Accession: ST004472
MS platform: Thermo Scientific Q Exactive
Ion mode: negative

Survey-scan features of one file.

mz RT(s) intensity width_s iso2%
146.966 77 2.8e5 5 -
124.984 77 1.6e5 5 -
356.171 77 1.5e5 30 -
339.927 77 1.2e5 6 -
136.863 77 1.2e5 11 -
183.037 77 6.4e4 4 -
221.874 77 6.3e4 4 -
357.938 77 4.3e4 7 -
171.831 77 1.5e5 9 -
103.015 79 1.6e5 5 -
194.855 79 1.0e5 5 -
120.987 79 6.2e4 15 -
196.852 79 5.6e4 5 -
85.004 79 4.8e4 4 -
155.874 79 4.3e4 7 -
132.868 79 4.6e5 10 -
167.836 79 4.0e5 11 -
134.865 79 2.0e5 11 -
125.097 79 5.8e4 21 -
173.829 79 5.1e4 11 -
169.087 80 1.2e5 23 -
151.040 80 9.4e4 25 -
150.002 80 7.8e4 27 -
153.067 80 4.9e4 20 -
127.040 80 4.7e4 27 -
389.291 80 4.5e4 27 -
90.019 80 4.4e4 13 -
129.055 81 3.4e5 25 -
122.033 81 3.0e5 38 11
111.020 81 2.7e5 15 -
179.038 81 2.0e5 3 -
171.102 81 1.3e5 24 -
94.030 81 8.9e4 28 -
137.035 81 7.6e4 16 -
111.009 81 7.4e4 76 -
100.004 81 6.5e4 15 -
185.118 81 5.8e4 21 -
112.040 81 5.8e4 25 -
142.051 81 5.5e4 21 -
125.035 81 5.3e4 23 -
148.063 81 4.4e4 15 -
97.040 81 4.3e4 36 -
183.102 81 3.9e4 14 -
143.071 81 1.6e5 25 -
157.087 81 1.5e5 21 -
156.990 81 1.1e5 57 -
136.040 81 9.0e4 27 -
114.019 81 7.8e4 15 -
105.038 81 7.6e4 25 -
131.071 81 7.3e4 21 -
110.036 81 7.0e4 23 -
164.071 81 7.0e4 16 -
74.024 81 6.7e4 18 -
72.009 81 6.2e4 25 -
128.035 81 6.1e4 25 -
72.993 81 5.8e4 16 -
113.036 81 5.2e4 31 -
171.020 81 4.7e4 25 -
156.066 81 4.6e4 15 -
147.020 81 4.5e4 40 -
110.025 81 4.3e4 29 -
107.036 81 4.1e4 13 -
128.071 81 4.1e4 14 -
126.056 81 4.0e4 23 -
167.065 82 6.6e4 17 -
269.212 82 4.0e4 15 -
102.056 84 6.7e4 32 -
209.934 84 5.6e4 42 -
210.931 85 2.2e5 42 -
77.015 85 6.6e4 13 -
286.912 89 7.3e4 40 -
232.924 90 6.3e4 44 -
114.975 90 6.0e4 13 -
205.867 91 4.1e4 48 -
114.897 92 5.7e4 11 -
252.978 92 4.2e4 46 -
114.896 97 5.2e4 7 -
149.944 97 4.7e4 57 -
250.981 99 9.6e4 52 -
119.035 100 4.1e4 26 -
252.884 102 4.3e4 53 -
203.869 106 4.4e4 48 -
313.931 107 6.4e4 49 -
254.882 107 4.3e4 56 -
196.994 112 1.9e5 80 -
114.975 116 5.2e4 24 -
298.943 118 3.0e5 8 4
489.277 118 1.2e5 9 -
98.949 118 1.2e5 10 -
473.282 120 8.7e4 9 -
250.145 123 1.4e5 9 -
309.174 123 8.0e4 8 -
200.986 123 7.6e4 10 -
218.979 123 6.4e4 10 -
547.282 123 5.5e4 9 -
439.113 123 4.8e4 9 -
328.065 123 4.3e4 10 -
499.149 124 1.1e5 8 10
513.164 124 5.1e4 9 -
158.987 124 4.9e4 11 -
